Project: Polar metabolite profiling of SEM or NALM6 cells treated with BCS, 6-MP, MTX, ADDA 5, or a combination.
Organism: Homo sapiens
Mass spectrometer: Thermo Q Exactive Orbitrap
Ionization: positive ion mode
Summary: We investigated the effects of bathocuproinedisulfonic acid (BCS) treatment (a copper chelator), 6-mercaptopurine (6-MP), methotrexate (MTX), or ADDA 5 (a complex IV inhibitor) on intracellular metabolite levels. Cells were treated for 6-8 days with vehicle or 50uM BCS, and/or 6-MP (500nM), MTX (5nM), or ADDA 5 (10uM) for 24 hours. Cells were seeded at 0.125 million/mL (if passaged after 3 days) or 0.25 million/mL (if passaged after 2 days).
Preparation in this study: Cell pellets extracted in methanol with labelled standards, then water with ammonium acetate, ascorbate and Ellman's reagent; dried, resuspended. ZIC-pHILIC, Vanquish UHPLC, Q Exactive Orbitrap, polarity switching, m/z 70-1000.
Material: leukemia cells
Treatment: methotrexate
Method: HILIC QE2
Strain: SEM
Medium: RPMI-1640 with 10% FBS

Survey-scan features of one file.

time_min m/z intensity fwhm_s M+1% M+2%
8.72 210.061 1.3e6 16 - -
8.72 499.056 1.3e6 9 - -
8.72 448.050 1.1e6 6 - -
8.72 719.057 9.7e5 7 - -
8.72 332.095 9.6e5 7 - -
8.72 143.045 9.3e5 7 - -
8.72 497.059 9.0e5 9 - -
8.72 349.123 8.9e5 9 - -
8.72 310.113 8.5e5 7 - -
8.72 393.050 8.1e5 7 - -
8.72 391.052 8.0e5 7 - -
8.72 170.045 7.9e5 6 - -
8.72 501.053 7.8e5 6 - -
8.72 128.034 7.8e5 21 - -
8.72 204.050 7.4e5 21 - -
8.72 113.035 7.2e5 7 - -
8.72 442.059 6.5e5 6 - -
8.72 111.019 6.2e5 6 - -
8.72 450.047 5.7e5 9 - -
8.72 366.132 5.5e5 12 - -
8.72 124.073 5.3e5 7 - -
8.72 707.074 5.2e5 7 - -
8.72 133.063 4.9e5 6 - -
8.72 261.060 4.6e5 15 - -
8.72 111.008 4.4e5 15 - -
8.72 395.046 4.4e5 6 - -
8.72 204.064 4.4e5 7 - -
8.72 314.108 3.4e5 9 - -
8.72 197.045 3.1e5 26 - -
8.72 375.198 3.0e5 10 - -
8.72 207.061 3.0e5 22 - -
8.72 141.029 2.7e5 9 - -
8.72 240.107 2.4e5 29 - -
8.72 159.113 2.3e5 19 - -
8.72 410.073 1.9e5 15 - -
8.72 179.045 1.9e5 13 - -
8.72 183.029 1.8e5 15 - -
8.72 365.118 1.8e5 19 - -
8.72 328.064 1.6e5 16 - -
8.74 412.117 8.4e5 7 - -
8.74 149.035 6.0e5 7 - -
8.74 221.077 1.6e5 21 - -
8.76 140.082 8.2e5 9 - -
8.76 85.040 5.4e5 9 - -
8.76 95.060 1.6e5 12 - -
8.79 122.071 2.6e5 45 - -
8.79 125.082 2.1e5 9 - -
8.79 114.066 2.0e5 9 - -
8.81 124.073 2.5e5 7 - -
8.81 327.008 1.4e5 22 - -
8.84 280.092 1.4e6 12 - -
8.84 124.999 1.3e6 12 - -
8.84 110.071 1.0e6 19 - -
8.84 296.097 1.0e6 15 16 -
8.84 319.063 9.1e5 16 - -
8.84 276.195 9.0e5 28 - -
8.84 322.124 7.3e5 9 - -
8.84 159.076 6.8e5 13 - -
8.84 294.109 6.4e5 7 - -
8.84 86.096 3.4e5 9 - -
8.84 98.984 3.2e5 12 - -
8.84 135.096 3.2e5 10 - -
8.84 405.113 3.0e5 31 - -
8.84 393.102 3.0e5 22 - -
8.84 432.143 2.3e5 9 - -
8.84 128.143 1.7e5 21 - -
8.84 190.050 1.6e5 40 - -
8.84 445.977 1.5e5 13 - -
8.86 259.108 8.4e5 12 - -
8.86 363.070 4.2e5 12 - -
8.86 199.060 3.9e5 13 - -
8.86 164.091 2.2e5 21 - -
8.86 385.051 1.8e5 9 - -
8.86 121.040 1.7e5 9 - -
8.86 284.106 1.4e5 13 - -
8.86 163.112 1.4e5 24 - -
8.86 217.071 1.3e5 22 - -
8.86 186.040 1.3e5 18 - -
8.86 240.099 1.3e5 7 - -
8.89 185.092 1.0e6 9 - -
8.89 203.103 5.1e5 6 - -
8.89 151.097 2.2e5 12 - -
8.89 241.082 1.2e5 7 - -
8.91 258.098 1.1e6 12 - -
8.91 251.124 1.1e6 12 10 -
8.91 258.218 1.9e5 10 - -
8.91 195.123 1.3e5 35 - -
8.91 266.065 1.3e5 10 - -
8.91 391.086 1.2e5 21 - -
8.94 164.085 5.8e5 21 - -
8.94 213.048 5.4e5 16 - -
8.94 365.118 1.8e5 16 - -
8.94 251.095 1.8e5 21 - -
8.94 666.130 1.7e5 10 - -
8.94 194.118 1.6e5 21 - -
8.94 417.113 1.5e5 16 - -
8.94 355.022 1.5e5 15 - -
8.94 414.059 1.4e5 12 - -
8.94 431.079 1.4e5 15 - -
8.94 293.010 1.3e5 9 - -
8.94 380.167 1.3e5 19 - -
8.94 356.071 1.3e5 22 - -
8.96 275.087 1.3e6 19 - -
8.96 390.059 7.3e5 15 19 -
8.96 405.208 4.0e5 9 - -
8.96 188.055 2.9e5 13 - -
8.96 322.113 2.7e5 24 - -
8.96 344.058 2.4e5 15 - -
8.96 395.015 2.4e5 21 - -
8.96 345.092 2.2e5 13 - -
8.96 284.076 2.0e5 12 - -
8.96 331.113 2.0e5 19 - -
8.96 406.097 1.6e5 21 - -
8.96 270.102 1.6e5 31 - -
8.98 155.045 1.4e6 13 - -
8.98 275.076 1.3e6 22 13 7
8.98 430.108 1.2e6 12 20 -
8.98 247.092 1.1e6 13 - -
8.98 293.086 1.1e6 22 13 -
8.98 408.113 8.4e5 19 18 -
8.98 223.092 5.4e5 15 - -
8.98 290.087 5.0e5 19 - -
8.98 380.081 4.6e5 15 - -
8.98 315.068 4.4e5 13 - -
8.98 309.129 4.3e5 18 - -
8.98 582.989 3.7e5 16 - -
8.98 297.057 2.9e5 13 - -
8.98 194.052 2.9e5 12 - -
8.98 285.104 2.9e5 9 - -
8.98 334.124 2.8e5 12 - -
8.98 345.076 2.8e5 15 - -
8.98 207.098 2.6e5 16 - -
8.98 307.113 2.2e5 28 - -
8.98 281.097 1.9e5 15 - -
8.98 361.087 1.9e5 15 - -
8.98 343.076 1.8e5 16 - -
8.98 257.066 1.6e5 22 - -
8.98 145.050 1.6e5 21 - -
8.98 267.118 1.3e5 13 - -
8.98 379.098 1.3e5 15 - -
8.98 191.164 1.2e5 19 - -
9.01 367.038 1.5e6 12 14 -
9.01 419.081 7.9e5 21 19 -
9.01 173.056 7.3e5 42 - -
9.01 391.098 6.3e5 12 - -
9.01 306.081 4.8e5 18 - -
9.01 119.045 3.1e5 15 - -
9.01 379.086 3.0e5 40 - -
9.01 282.081 2.1e5 42 - -
9.01 352.123 1.6e5 16 - -
9.01 383.012 1.5e5 10 - -
9.01 117.076 1.3e5 13 - -
9.01 182.052 1.3e5 12 - -
9.06 232.043 1.5e6 13 7 -
9.06 214.032 9.0e5 13 - -
9.06 248.035 7.6e5 10 - -
9.06 237.108 2.1e5 13 - -
9.06 358.072 2.0e5 34 - -
9.06 351.103 1.8e5 15 - -
9.06 364.123 1.2e5 16 - -
9.08 339.108 9.2e5 9 - -
9.08 355.067 8.3e5 25 - -
9.08 192.040 1.9e5 10 - -
9.08 384.090 1.6e5 18 - -
9.08 200.184 1.3e5 19 - -
9.11 265.111 5.7e5 21 - -
9.11 123.040 3.4e5 22 - -
9.11 228.111 1.8e5 9 - -
9.11 164.067 1.7e5 21 - -
9.11 316.126 1.7e5 9 - -
9.11 377.166 1.5e5 26 - -
9.13 243.097 9.2e5 13 12 -
9.13 136.062 7.4e5 15 - -
9.13 686.097 5.6e5 10 26 -
9.13 72.081 4.8e5 15 - -
9.13 181.097 4.2e5 29 - -
9.13 332.561 3.1e5 16 - -
9.13 189.196 2.4e5 31 - -
9.13 211.108 1.6e5 24 - -
9.13 123.100 1.4e5 24 - -
9.13 239.149 1.3e5 12 - -
9.16 123.055 1.0e6 18 - -
9.16 428.036 3.7e5 9 - -
9.16 110.027 3.0e5 13 - -
9.18 169.058 7.1e5 13 - -
9.18 73.790 6.2e5 12 - -
9.18 73.789 1.9e5 9 - -
9.18 460.203 1.8e5 28 - -
9.18 73.901 1.3e5 7 - -
9.20 437.092 9.3e5 18 17 -
9.20 130.010 5.2e5 20 - -
9.20 542.068 2.9e5 16 - -
9.20 848.132 2.3e5 7 - -
9.20 789.129 1.8e5 6 - -
9.23 183.040 6.9e5 15 - -
9.23 130.089 5.3e5 18 - -
9.23 147.123 4.6e5 18 - -
9.23 626.978 3.7e5 15 - -
9.23 507.126 3.1e5 15 - -
9.23 148.004 3.0e5 12 - -
